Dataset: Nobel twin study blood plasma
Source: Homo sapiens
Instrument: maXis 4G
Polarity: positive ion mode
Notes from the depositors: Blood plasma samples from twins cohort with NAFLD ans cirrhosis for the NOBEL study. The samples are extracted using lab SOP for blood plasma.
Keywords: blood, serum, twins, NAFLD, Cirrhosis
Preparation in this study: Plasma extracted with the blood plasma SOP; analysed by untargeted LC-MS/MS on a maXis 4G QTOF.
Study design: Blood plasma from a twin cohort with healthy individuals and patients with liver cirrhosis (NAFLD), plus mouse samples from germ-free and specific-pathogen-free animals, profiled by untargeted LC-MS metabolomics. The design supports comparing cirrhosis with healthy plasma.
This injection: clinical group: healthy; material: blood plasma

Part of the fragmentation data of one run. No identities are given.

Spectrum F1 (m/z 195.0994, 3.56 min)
91.9595 <73>
109.0964 <31>
119.0516 <58>
123.0416 <56>
130.0665 <58>
135.0455 <200>
135.9341 <83>
137.1031 <54>
138.0670 <116>
151.0720 <40>
153.0861 <47>
157.0547 <73>
162.0592 <67>
164.0821 <91>
169.0869 <44>
170.9930 <49>
177.0311 <36>
177.0499 <47>
177.0945 <38>
178.9886 <156>
193.0878 <64>
195.0991 <1000>

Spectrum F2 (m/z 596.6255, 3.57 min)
86.0963 <112>
110.0722 <297>
136.0868 <69>
143.1186 <172>
155.0833 <178>
171.1165 <187>
213.0900 <88>
217.0799 <89>
253.0880 <112>
263.1328 <79>
264.1405 <86>
281.1328 <91>
324.1317 <82>
367.1511 <96>
420.2232 <95>
539.5910 <1000>
539.8186 <93>
539.9238 <514>
540.2593 <269>
540.5885 <280>
540.9240 <122>
577.2746 <114>

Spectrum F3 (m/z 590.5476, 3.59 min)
86.0963 <244>
127.0862 <261>
155.0831 <362>
167.0863 <239>
213.0898 <158>
263.1432 <187>
264.1493 <175>
315.1790 <158>
331.1736 <241>
354.1935 <158>
357.7180 <328>
358.2219 <170>
365.6773 <230>
367.1633 <195>
371.7115 <396>
382.1822 <155>
428.1287 <178>
492.2264 <167>
539.5910 <891>
539.9164 <845>
540.2548 <1000>
540.5887 <342>

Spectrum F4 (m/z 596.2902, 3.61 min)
110.0721 <148>
141.0507 <71>
155.0811 <75>
209.1052 <75>
219.1147 <75>
288.9204 <73>
297.1926 <105>
324.1283 <164>
350.1593 <101>
368.1714 <77>
415.2243 <110>
464.2237 <89>
474.7153 <89>
538.6361 <73>
539.5904 <655>
539.9240 <1000>
540.2602 <302>
540.5920 <274>
540.9171 <103>
577.2828 <81>
590.6179 <75>
596.2962 <108>

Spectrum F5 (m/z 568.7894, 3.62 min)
86.0956 <303>
110.0727 <362>
155.0822 <443>
156.0838 <312>
185.0958 <267>
190.0675 <231>
227.1137 <783>
263.1422 <810>
312.1563 <525>
333.1379 <276>
405.2235 <353>
410.2510 <448>
418.2184 <398>
450.2862 <258>
488.2339 <932>
488.5648 <398>
539.5945 <1000>
539.9226 <796>
540.2697 <439>
542.2965 <565>
542.3310 <253>
543.2984 <308>

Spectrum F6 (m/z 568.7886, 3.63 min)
86.0958 <812>
110.0709 <323>
197.1278 <301>
213.0862 <332>
227.1149 <314>
244.1416 <419>
263.1385 <485>
314.2046 <306>
338.1722 <231>
350.8700 <284>
367.1656 <301>
372.1967 <681>
376.7276 <266>
405.2347 <506>
422.1888 <275>
454.9052 <314>
488.2295 <375>
488.5710 <284>
539.5864 <1000>
539.9298 <982>
540.2551 <804>
542.3038 <380>

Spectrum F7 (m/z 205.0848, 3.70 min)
127.0922 <99>
127.1113 <51>
128.0887 <88>
129.0132 <67>
141.9565 <67>
145.9528 <91>
159.0457 <147>
165.0057 <91>
165.1118 <91>
170.2191 <69>
177.9865 <115>
180.9662 <83>
188.1027 <67>
189.0202 <56>
192.0285 <53>
205.0849 <1000>

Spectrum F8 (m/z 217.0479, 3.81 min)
95.0148 <41>
98.9870 <42>
109.0623 <54>
120.0896 <41>
124.1144 <53>
132.9789 <53>
133.9281 <72>
133.9402 <61>
133.9863 <64>
162.0275 <51>
163.0203 <50>
164.1166 <51>
168.9948 <78>
170.9732 <44>
171.0061 <222>
172.9511 <47>
173.0621 <60>
183.0759 <44>
191.0496 <66>
197.0336 <42>
200.1839 <60>
217.0484 <1000>

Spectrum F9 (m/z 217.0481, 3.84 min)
93.9845 <33>
100.0732 <31>
102.9495 <38>
105.0211 <26>
121.1067 <57>
128.9874 <40>
131.9749 <46>
134.9563 <30>
134.9911 <31>
151.9787 <48>
153.1256 <34>
163.1063 <26>
171.0077 <177>
175.9843 <35>
182.1270 <32>
189.0031 <27>
191.0641 <29>
192.0160 <53>
193.9784 <27>
194.9416 <31>
202.0608 <42>
217.0485 <1000>

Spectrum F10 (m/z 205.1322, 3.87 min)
84.9584 <77>
93.0358 <80>
99.0631 <104>
109.0923 <93>
110.0091 <113>
117.0565 <77>
138.1150 <88>
145.0149 <88>
149.0234 <220>
150.0223 <96>
164.9053 <99>
166.0203 <118>
168.9976 <102>
169.0873 <137>
178.1239 <297>
187.1002 <88>
188.0746 <77>
196.1333 <82>
197.0110 <60>
205.1346 <1000>

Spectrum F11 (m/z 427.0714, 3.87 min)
103.0082 <79>
187.8411 <34>
189.0063 <44>
202.1110 <34>
207.0365 <59>
221.0487 <43>
225.0430 <219>
233.0121 <73>
233.0797 <1000>
234.0794 <53>
243.0547 <111>
251.0221 <80>
269.0358 <420>
287.0435 <96>
325.0325 <35>
331.1331 <45>
339.0648 <34>
341.1807 <38>
355.9017 <35>
399.0413 <69>
409.1178 <43>
425.5024 <37>

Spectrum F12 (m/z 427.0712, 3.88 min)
121.0683 <54>
153.0511 <58>
164.0052 <71>
181.0163 <59>
189.0211 <123>
194.0842 <50>
207.0377 <50>
225.0460 <80>
233.0140 <94>
233.0795 <1000>
234.0832 <52>
243.0539 <191>
251.0242 <136>
252.0201 <50>
269.0331 <718>
276.1417 <68>
282.9196 <52>
287.0497 <135>
327.0367 <50>
330.2355 <52>
356.0445 <59>
399.0371 <111>

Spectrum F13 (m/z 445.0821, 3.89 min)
81.0327 <129>
114.9721 <110>
156.1049 <113>
179.0130 <135>
209.9630 <119>
233.0135 <181>
233.0811 <1000>
239.1070 <113>
247.1349 <132>
253.1967 <119>
263.9575 <139>
285.0679 <116>
289.0424 <145>
303.1058 <132>
321.0297 <197>
326.0685 <123>
327.1163 <123>
336.9163 <123>
373.2279 <139>
406.9220 <119>
409.9023 <113>
424.1949 <113>

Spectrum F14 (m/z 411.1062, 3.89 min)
109.1018 <80>
113.0590 <93>
123.0464 <85>
130.0443 <128>
142.9541 <123>
157.1127 <144>
165.0206 <101>
207.0342 <88>
217.0487 <1000>
217.0875 <83>
218.0471 <192>
234.0014 <131>
239.0324 <128>
254.0185 <99>
258.8388 <88>
269.0334 <171>
327.0311 <91>
333.6776 <128>
339.0362 <117>
345.1256 <101>
355.0910 <109>
363.2296 <101>

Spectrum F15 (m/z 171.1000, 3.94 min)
74.9754 <85>
81.0690 <129>
82.0733 <91>
84.9449 <172>
84.9606 <100>
85.0645 <144>
101.9602 <132>
106.0214 <132>
110.0684 <110>
110.9775 <116>
111.0806 <166>
125.0621 <129>
126.0984 <107>
131.9293 <116>
132.0054 <141>
144.1223 <132>
147.9908 <110>
148.0204 <78>
148.0676 <119>
153.0901 <219>
161.0470 <138>
171.1009 <1000>

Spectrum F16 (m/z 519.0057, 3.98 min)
132.0780 <178>
192.9131 <188>
199.0605 <178>
223.0451 <198>
243.1081 <183>
247.0024 <243>
276.1883 <183>
277.9605 <243>
327.8376 <198>
347.0232 <178>
422.7265 <208>
424.8868 <178>
442.5031 <238>
457.0999 <183>
473.3003 <178>
477.0695 <183>
490.1775 <188>
498.4935 <525>
498.9986 <183>
503.1770 <223>
507.5026 <1000>
516.5074 <233>

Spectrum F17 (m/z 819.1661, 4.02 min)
107.9689 <183>
110.0727 <247>
127.0937 <233>
159.1030 <210>
171.0732 <196>
211.1499 <260>
213.0969 <238>
237.9572 <196>
246.0915 <224>
263.1340 <388>
284.1296 <224>
401.1870 <224>
425.4210 <233>
560.8596 <224>
569.2673 <187>
575.9868 <192>
577.7989 <215>
645.9968 <196>
718.1502 <352>
758.3726 <288>
768.1166 <215>
819.1561 <1000>

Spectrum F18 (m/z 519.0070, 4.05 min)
125.0610 <182>
155.0892 <112>
215.0559 <125>
216.9749 <116>
243.0844 <116>
271.1098 <149>
312.0354 <149>
320.9200 <125>
334.9247 <139>
384.0079 <129>
400.9644 <119>
407.9655 <119>
427.0829 <129>
442.4877 <149>
444.0796 <116>
457.0505 <122>
458.2275 <142>
498.4911 <482>
501.8734 <208>
507.4944 <1000>
508.4999 <152>
509.9952 <129>

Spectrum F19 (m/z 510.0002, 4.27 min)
110.0741 <1000>
115.9586 <424>
137.0629 <511>
177.0291 <435>
212.1405 <457>
213.0837 <435>
242.1895 <435>
279.0518 <761>
280.1458 <435>
287.2030 <522>
317.2151 <967>
323.1928 <446>
383.6922 <446>
386.1581 <435>
403.7147 <543>
412.7095 <717>
413.1983 <891>
421.7053 <522>
451.4924 <533>
463.1663 <446>
476.9669 <446>
487.1654 <533>

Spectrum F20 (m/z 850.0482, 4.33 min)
155.9812 <33>
175.9892 <37>
227.9238 <23>
243.9397 <30>
245.9387 <99>
247.9308 <27>
359.9435 <56>
414.0847 <26>
431.9489 <24>
432.8476 <25>
543.9672 <23>
559.1270 <27>
563.9724 <36>
583.9858 <35>
634.4740 <29>
675.9744 <39>
693.5755 <25>
797.0626 <23>
807.8243 <37>
808.0033 <1000>
809.0011 <172>
850.0530 <168>

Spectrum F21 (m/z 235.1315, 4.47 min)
95.0181 <99>
134.9928 <112>
135.0515 <78>
144.0008 <78>
147.0815 <87>
151.9391 <87>
165.9944 <73>
170.9862 <90>
171.0330 <83>
175.0327 <99>
177.0354 <80>
177.0591 <121>
187.0048 <131>
187.0300 <112>
189.1490 <138>
191.0451 <124>
192.0864 <102>
201.0919 <73>
217.0356 <90>
218.9894 <97>
219.0998 <92>
235.1297 <1000>

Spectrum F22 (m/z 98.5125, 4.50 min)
77.9983 <199>
86.0189 <204>
87.0079 <313>
96.0095 <1000>

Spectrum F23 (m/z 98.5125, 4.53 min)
77.9983 <92>
81.9572 <42>
85.0205 <58>
87.0050 <98>
96.0089 <1000>
96.9952 <82>
97.0095 <129>

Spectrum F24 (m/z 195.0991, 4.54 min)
81.0733 <462>
83.0225 <413>
84.9639 <350>
111.0694 <438>
111.1160 <462>
134.0134 <600>
135.0446 <1000>
135.1166 <362>
136.0190 <750>
136.1204 <513>
136.9227 <663>
137.0958 <425>
138.0563 <362>
138.0991 <563>
139.0709 <413>
146.9961 <200>
148.0656 <675>
152.9290 <513>
152.9677 <462>
161.7985 <513>
171.0694 <525>
172.9765 <312>

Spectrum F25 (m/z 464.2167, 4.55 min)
183.1221 <53>
197.0963 <88>
202.0642 <61>
207.1665 <61>
211.1208 <72>
225.0665 <64>
225.1019 <73>
266.0699 <62>
283.1344 <61>
297.1249 <251>
298.1242 <129>
303.0262 <54>
317.1581 <92>
332.9593 <71>
343.1273 <64>
344.1717 <61>
350.2329 <57>
375.1574 <58>
390.1911 <69>
391.1887 <95>
404.2048 <142>
464.2167 <1000>

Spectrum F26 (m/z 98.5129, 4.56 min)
76.0271 <182>
78.0003 <611>
80.9930 <142>
86.0061 <131>
87.0038 <287>
88.0243 <138>
94.0265 <153>
96.0097 <1000>

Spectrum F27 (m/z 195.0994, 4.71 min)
134.9668 <287>
135.0451 <1000>
138.0703 <153>
145.9976 <274>
151.0484 <223>
152.9713 <217>
154.9714 <299>
167.0847 <191>
170.9624 <191>
172.0665 <255>

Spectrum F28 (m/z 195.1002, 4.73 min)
84.9616 <227>
85.9444 <113>
95.0868 <326>
119.0876 <263>
125.9131 <348>
135.0431 <1000>
138.0242 <227>
138.0685 <192>
149.0212 <184>
151.0958 <390>
152.9336 <220>
154.9518 <263>
159.0161 <199>
162.0535 <135>
166.0856 <284>
170.9428 <341>
177.1260 <135>
178.9821 <92>

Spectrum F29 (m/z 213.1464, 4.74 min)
84.9599 <81>
91.0550 <92>
98.9849 <41>
119.0781 <34>
123.0533 <37>
125.9857 <110>
126.9865 <25>
131.9286 <58>
143.9998 <104>
150.9889 <70>
154.9399 <40>
161.1857 <24>
162.0030 <55>
167.9926 <53>
170.9110 <27>
187.9832 <52>
192.9992 <55>
194.0114 <47>
195.1082 <52>
195.1438 <47>
213.1479 <1000>

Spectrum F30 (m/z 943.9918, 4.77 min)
82.9435 <71>
133.1080 <67>
184.0850 <67>
190.0593 <85>
206.1442 <75>
214.9591 <134>
215.1246 <75>
221.1147 <87>
250.8058 <75>
267.1264 <99>
282.1815 <111>
283.2357 <65>
412.0505 <71>
423.7275 <77>
491.2413 <71>
535.1910 <83>
710.0500 <87>
786.8990 <87>
864.9466 <71>
911.1310 <91>
922.6464 <85>
943.9911 <1000>

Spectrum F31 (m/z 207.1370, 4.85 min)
87.0445 <111>
95.0893 <108>
102.9635 <63>
109.0288 <70>
116.0025 <123>
125.9862 <93>
133.1042 <68>
142.0728 <95>
143.9938 <176>
144.9535 <106>
149.0603 <148>
156.9784 <75>
159.9839 <75>
162.0037 <108>
163.1151 <101>
184.9887 <60>
190.0028 <40>
207.1369 <1000>

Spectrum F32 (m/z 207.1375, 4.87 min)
80.9483 <215>
84.9597 <345>
87.0378 <126>
100.9909 <82>
103.0296 <113>
121.0234 <119>
125.9841 <123>
131.0026 <130>
143.9979 <242>
149.0133 <96>
160.0469 <82>
163.1174 <109>
164.1167 <174>
172.0701 <136>
179.1339 <171>
189.1165 <106>
201.0226 <136>
207.1344 <1000>

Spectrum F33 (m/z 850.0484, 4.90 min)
155.9861 <35>
191.0811 <24>
212.9150 <30>
227.9234 <39>
247.9241 <24>
248.9180 <21>
264.9310 <34>
299.9242 <40>
319.9313 <31>
368.9835 <23>
452.9433 <37>
563.9697 <26>
583.9627 <22>
625.0388 <20>
655.9676 <21>
664.9647 <25>
675.9834 <71>
716.3555 <23>
808.0004 <1000>
809.0114 <125>
810.0029 <24>
850.0508 <161>

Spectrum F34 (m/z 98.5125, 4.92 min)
77.9998 <384>
78.9982 <126>
79.0175 <54>
87.0040 <830>
88.0240 <71>
96.0099 <1000>
97.0118 <122>

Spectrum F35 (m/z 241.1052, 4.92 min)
79.0529 <64>
83.0840 <59>
91.0559 <45>
92.9478 <67>
98.0673 <45>
121.0660 <50>
121.1018 <73>
128.9545 <47>
129.0046 <75>
141.9315 <34>
141.9591 <112>
148.9742 <58>
173.9901 <42>
181.0897 <120>
203.0692 <39>
210.1238 <45>
217.0744 <42>
222.1228 <31>
225.1485 <41>
241.1052 <1000>

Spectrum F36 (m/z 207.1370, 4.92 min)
84.9600 <223>
104.9096 <117>
124.0409 <102>
125.9864 <148>
126.9677 <82>
128.1036 <172>
133.0732 <113>
152.9888 <105>
161.0392 <141>
166.0479 <133>
171.0613 <62>
177.0434 <113>
183.0221 <137>
185.0502 <109>
189.0576 <125>
197.0261 <98>
202.9527 <90>
202.9830 <133>
204.0219 <66>
207.1344 <1000>

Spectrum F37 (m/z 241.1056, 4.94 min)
85.1021 <60>
95.0880 <58>
111.0802 <52>
128.9827 <49>
134.9693 <49>
139.0789 <98>
142.9381 <66>
157.0939 <60>
167.0259 <58>
172.9876 <68>
176.9424 <54>
177.1630 <69>
181.0677 <55>
182.9497 <51>
184.1092 <65>
208.0829 <80>
209.1099 <55>
215.1022 <57>
222.0546 <60>
226.1376 <49>
237.0663 <65>
241.1055 <1000>

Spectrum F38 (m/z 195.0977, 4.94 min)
79.0194 <139>
95.0858 <110>
98.9859 <61>
105.0352 <113>
135.0131 <107>
135.0441 <471>
136.9312 <77>
138.0660 <113>
146.0322 <116>
154.9733 <113>
155.0049 <132>
155.0695 <110>
164.0673 <39>
171.0079 <58>
173.9894 <158>
174.0574 <110>
176.0782 <123>
177.1313 <103>
182.1083 <94>
188.0045 <45>
195.0941 <1000>

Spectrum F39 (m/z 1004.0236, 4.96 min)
84.0493 <100>
86.1006 <94>
121.0716 <85>
125.0706 <105>
168.0633 <98>
274.1034 <81>
314.1437 <81>
350.0659 <100>
390.2435 <102>
401.6837 <96>
415.2027 <87>
424.9205 <81>
543.8588 <144>
549.2726 <81>
654.3574 <89>
903.6031 <107>
943.4619 <89>
943.9899 <1000>
944.4130 <94>
944.9956 <203>
945.9932 <148>
963.8433 <122>

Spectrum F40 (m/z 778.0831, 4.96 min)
129.1054 <153>
189.0465 <145>
225.9352 <169>
229.0803 <254>
232.9290 <173>
311.9286 <157>
325.8450 <165>
381.1591 <185>
393.1898 <149>
398.7943 <149>
429.9481 <149>
447.0128 <173>
479.0141 <157>
525.1365 <169>
541.9791 <190>
544.8397 <181>
563.8997 <149>
691.1940 <149>
693.7859 <177>
693.9858 <1000>
695.0143 <294>
736.0349 <323>

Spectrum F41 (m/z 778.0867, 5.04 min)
175.1560 <99>
241.1676 <90>
253.1040 <121>
271.2071 <139>
293.1928 <115>
297.9301 <169>
363.8263 <130>
391.1520 <146>
404.7087 <151>
449.9513 <117>
454.8364 <115>
472.8497 <110>
541.9626 <99>
561.9665 <99>
627.6557 <153>
693.9896 <1000>
694.9949 <193>
731.3909 <92>
735.0049 <106>
736.0418 <249>
767.1773 <97>
778.0879 <160>

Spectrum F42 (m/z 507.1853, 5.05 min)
135.0822 <119>
136.9237 <316>
153.0845 <109>
171.1130 <109>
172.9431 <152>
194.9261 <119>
231.0089 <124>
235.0616 <132>
327.1630 <111>
343.1330 <210>
363.1161 <147>
426.1261 <149>
441.1082 <114>
443.1448 <1000>
444.1415 <198>
445.1497 <137>
457.0662 <134>
459.1122 <154>
466.1593 <172>
484.1739 <246>
503.1874 <111>
505.2100 <134>

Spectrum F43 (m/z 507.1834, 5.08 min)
113.9648 <153>
136.9208 <492>
155.1053 <100>
172.9457 <132>
234.9545 <146>
295.0905 <107>
327.1612 <209>
343.1416 <216>
423.0922 <172>
425.1304 <160>
441.0946 <234>
443.1017 <107>
443.1430 <1000>
444.1479 <253>
445.1402 <193>
460.9885 <114>
461.1604 <155>
484.1699 <116>
485.1717 <188>
486.1609 <114>
502.1853 <167>
505.2124 <237>

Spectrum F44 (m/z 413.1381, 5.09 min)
129.0710 <104>
133.0996 <154>
140.0132 <160>
142.9400 <1000>
143.0945 <104>
160.9529 <142>
164.9060 <118>
169.0950 <107>
195.1154 <157>
198.1373 <213>
213.1629 <269>
214.1742 <290>
238.9867 <115>
248.0891 <115>
253.1946 <204>
254.1983 <328>
272.2121 <249>
305.1043 <109>
333.1290 <112>
349.2281 <118>
411.2440 <109>
413.1331 <222>

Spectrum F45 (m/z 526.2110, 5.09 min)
133.1033 <119>
136.9207 <165>
142.9450 <122>
172.9476 <99>
178.9856 <117>
183.0835 <99>
195.9620 <135>
199.1463 <178>
232.9731 <211>
345.1850 <137>
361.1091 <109>
363.1873 <129>
407.1156 <152>
425.1252 <102>
443.1421 <1000>
445.1616 <112>
461.1623 <162>
484.1600 <112>
497.9325 <190>
502.1721 <297>
505.1889 <109>
507.1926 <114>

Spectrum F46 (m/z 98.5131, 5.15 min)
77.9118 <95>
78.0005 <95>
82.9974 <98>
86.0067 <106>
87.0058 <609>
96.0097 <1000>

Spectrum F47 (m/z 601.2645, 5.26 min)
86.0949 <96>
104.1064 <113>
184.0758 <361>
197.1098 <85>
212.1424 <96>
223.1037 <141>
228.0925 <75>
249.0979 <73>
257.2254 <77>
271.2491 <129>
299.1415 <1000>
300.1425 <204>
301.1489 <101>
303.1433 <239>
376.9103 <87>
378.7025 <85>
380.0306 <80>
383.9739 <89>
466.1169 <75>
564.3124 <254>
582.3152 <112>
583.3338 <105>

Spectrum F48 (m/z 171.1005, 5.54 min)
84.9628 <50>
98.0682 <76>
109.1020 <62>
110.9743 <74>
125.0992 <99>
128.0654 <43>
134.9943 <83>
136.9207 <74>
146.9983 <35>
147.0471 <66>
148.0148 <72>
149.0139 <89>
149.9411 <50>
153.0913 <54>
165.0023 <54>
171.1004 <1000>

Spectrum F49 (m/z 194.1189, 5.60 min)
77.0041 <64>
97.0686 <102>
98.0598 <49>
107.0485 <141>
125.0985 <127>
129.0699 <106>
135.0473 <304>
138.0687 <304>
138.9693 <156>
158.7979 <71>
160.8843 <163>
167.0223 <85>
168.9105 <71>
170.9781 <180>
173.0680 <194>
176.0295 <170>
178.0674 <120>
178.9849 <134>
179.9978 <138>
182.0687 <141>
185.9947 <106>
194.1204 <1000>

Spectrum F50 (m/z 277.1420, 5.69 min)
115.0070 <83>
123.1186 <45>
131.0834 <67>
146.0240 <51>
149.0282 <53>
158.0603 <71>
173.0474 <89>
173.0700 <87>
183.0334 <49>
185.1213 <45>
199.1707 <76>
201.0498 <410>
219.0612 <354>
237.1402 <56>
258.0929 <80>
259.1471 <83>
259.1744 <296>
260.1451 <62>
260.1726 <69>
261.1888 <54>
275.1249 <69>
277.1388 <1000>

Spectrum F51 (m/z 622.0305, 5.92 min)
227.9254 <35>
229.9229 <27>
242.9270 <28>
246.9200 <44>
248.9190 <21>
254.9300 <22>
285.9498 <20>
287.9498 <44>
288.9366 <21>
289.9444 <35>
290.9273 <23>
333.9481 <20>
351.9663 <35>
393.9713 <30>
413.9687 <25>
444.3898 <21>
455.9980 <23>
475.9924 <19>
477.9881 <55>
540.0051 <103>
558.0221 <20>
622.0312 <1000>

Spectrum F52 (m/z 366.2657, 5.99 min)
85.0279 <162>
95.0832 <103>
127.0782 <83>
134.0574 <71>
135.0454 <77>
137.1206 <75>
139.0391 <69>
157.0494 <112>
163.1480 <79>
167.0710 <79>
180.1408 <71>
191.1084 <71>
194.0227 <75>
209.0839 <87>
239.1004 <85>
242.0806 <71>
247.0894 <79>
283.9898 <81>
290.9852 <93>
295.1423 <93>
302.1038 <77>
366.2631 <1000>

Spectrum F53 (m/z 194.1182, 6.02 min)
94.0744 <198>
98.9874 <282>
107.0478 <171>
122.9736 <75>
135.0457 <409>
136.0528 <135>
138.0678 <179>
139.0695 <123>
153.0020 <139>
194.1212 <1000>

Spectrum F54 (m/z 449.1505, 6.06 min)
129.1008 <111>
181.0407 <126>
199.1037 <137>
222.8729 <156>
228.1469 <115>
241.0527 <119>
243.1777 <182>
249.1623 <111>
264.8362 <126>
337.0242 <163>
347.9597 <189>
355.0261 <107>
358.1728 <122>
367.2357 <126>
388.1644 <159>
392.9140 <122>
393.0924 <1000>
394.0847 <430>
395.0990 <133>
414.2859 <204>
415.1613 <122>
449.1499 <248>

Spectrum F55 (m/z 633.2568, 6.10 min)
197.1181 <50>
205.0984 <49>
212.0966 <48>
239.1144 <71>
241.1220 <47>
271.1446 <59>
284.1229 <80>
285.1262 <43>
299.1028 <79>
299.1385 <437>
300.1466 <63>
301.1259 <61>
320.1292 <42>
327.1304 <45>
333.1587 <48>
349.1688 <42>
383.1597 <74>
399.1426 <45>
427.1508 <69>
429.1775 <107>
583.2717 <48>
633.2621 <1000>

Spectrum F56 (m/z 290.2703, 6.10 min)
93.0690 <158>
95.0856 <176>
113.0944 <171>
116.9829 <158>
118.0898 <221>
125.0009 <234>
144.9795 <135>
153.0256 <135>
155.0737 <234>
216.9731 <248>
217.0587 <108>
226.9259 <153>
228.7357 <131>
239.9226 <158>
242.2491 <1000>
243.2543 <171>
253.1036 <216>
271.2153 <167>
275.2028 <153>
285.0628 <99>
288.1476 <171>
288.2986 <198>

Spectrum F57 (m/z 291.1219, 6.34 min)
89.9646 <146>
93.0683 <160>
121.1024 <169>
123.0810 <169>
125.0976 <187>
134.0639 <187>
158.0736 <274>
163.1471 <100>
189.0225 <205>
195.0895 <192>
197.0254 <164>
209.1195 <123>
219.0294 <160>
242.2434 <105>
243.0557 <151>
291.1262 <1000>

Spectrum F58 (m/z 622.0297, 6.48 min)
191.1065 <51>
227.9253 <26>
228.9098 <37>
229.9230 <27>
232.9252 <35>
243.9431 <47>
245.9405 <71>
247.9249 <38>
267.9370 <33>
270.9323 <39>
289.9485 <42>
292.0026 <25>
331.9490 <48>
349.9641 <46>
351.9686 <33>
359.2538 <38>
373.9604 <54>
393.9763 <54>
397.1951 <25>
413.9777 <66>
540.0110 <105>
622.0310 <1000>

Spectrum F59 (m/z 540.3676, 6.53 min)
95.0873 <58>
104.1073 <447>
172.1228 <58>
184.0740 <630>
185.0776 <63>
245.0363 <55>
349.3117 <60>
352.0172 <60>
366.1306 <66>
435.1240 <58>
498.4902 <376>
498.9965 <73>
507.4959 <540>
508.0015 <128>
516.5076 <197>
516.6915 <72>
519.0067 <145>
519.3241 <56>
520.3447 <195>
521.3495 <73>
538.3523 <147>
540.3649 <1000>

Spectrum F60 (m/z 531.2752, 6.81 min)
91.0549 <20>
118.0872 <47>
119.0864 <1000>
120.0896 <79>
133.0646 <121>
134.0682 <24>
135.0804 <61>
263.1284 <100>
397.2021 <33>
531.2743 <110>

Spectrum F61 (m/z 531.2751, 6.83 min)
85.0309 <22>
91.0546 <42>
114.0664 <28>
118.0884 <151>
119.0863 <1000>
120.0883 <83>
133.0663 <159>
135.0845 <34>
151.0779 <25>
217.1247 <21>
263.1290 <116>
264.1253 <21>
397.2079 <31>
398.1984 <30>
531.2722 <125>

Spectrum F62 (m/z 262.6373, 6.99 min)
104.1078 <1000>
112.9902 <413>
136.9271 <413>
139.0290 <667>
140.1155 <571>
146.1054 <460>
158.9795 <556>
162.9442 <556>
167.0438 <793>
171.1018 <540>
180.9564 <698>
182.0444 <810>
184.0745 <857>
211.9804 <508>
216.9784 <730>
230.1369 <793>
236.1083 <587>
236.9859 <460>
243.0614 <556>
246.9931 <556>
254.9454 <508>
261.1175 <524>

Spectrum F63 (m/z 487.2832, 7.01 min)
86.0986 <60>
104.1078 <791>
105.1105 <37>
146.9824 <119>
162.9478 <46>
163.0169 <27>
180.9572 <81>
181.0268 <32>
184.0746 <65>
192.9597 <34>
240.0984 <39>
285.2448 <115>
286.2470 <53>
431.2182 <637>
432.2208 <100>
447.1960 <32>
450.2904 <57>
451.3022 <61>
457.7470 <99>
458.2515 <39>
478.2704 <26>
487.2861 <1000>
